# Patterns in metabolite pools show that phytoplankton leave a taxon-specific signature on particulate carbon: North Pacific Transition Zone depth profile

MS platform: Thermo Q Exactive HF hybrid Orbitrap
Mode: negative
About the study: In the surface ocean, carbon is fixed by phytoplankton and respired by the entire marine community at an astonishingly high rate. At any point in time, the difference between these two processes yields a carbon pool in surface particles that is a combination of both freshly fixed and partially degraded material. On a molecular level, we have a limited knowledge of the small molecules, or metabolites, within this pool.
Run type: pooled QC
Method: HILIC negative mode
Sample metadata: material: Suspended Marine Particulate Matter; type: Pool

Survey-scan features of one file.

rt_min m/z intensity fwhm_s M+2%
16.89 85.028 1.0e5 6 -
16.91 87.019 1.1e5 12 -
16.92 61.036 3.2e5 40 -
16.94 100.039 8.9e4 6 -
16.95 60.957 3.5e5 15 -
16.95 312.398 1.1e5 7 -
16.98 116.906 8.9e4 4 -
17.00 61.009 2.0e5 56 -
17.01 196.866 1.0e5 14 -
17.03 101.023 2.4e5 100 -
17.06 61.010 2.0e5 9 -
17.06 93.008 1.1e5 6 -
17.06 302.034 9.1e4 9 -
17.07 122.035 3.3e5 6 -
17.07 131.036 2.9e5 5 -
17.07 148.051 2.8e5 8 -
17.07 163.062 2.4e5 5 -
17.07 107.043 1.5e5 6 -
17.07 171.138 1.2e5 30 -
17.07 147.067 1.2e5 6 -
17.12 99.925 1.7e5 12 -
17.13 283.265 1.6e5 81 -
17.13 312.398 9.1e4 5 -
17.15 61.998 2.2e5 5 -
17.16 101.035 1.3e5 39 -
17.19 157.051 4.5e5 5 -
17.19 105.045 4.5e5 9 -
17.19 118.040 3.8e5 5 -
17.19 81.045 3.7e5 8 -
17.19 133.051 3.7e5 5 -
17.19 159.067 3.6e5 6 -
17.19 150.067 3.5e5 17 -
17.19 121.051 3.4e5 11 -
17.19 171.067 3.3e5 7 -
17.19 124.051 3.3e5 6 -
17.19 110.035 3.2e5 9 -
17.19 82.040 3.2e5 4 -
17.19 123.056 3.1e5 5 -
17.19 95.024 2.9e5 6 -
17.19 111.055 2.3e5 13 -
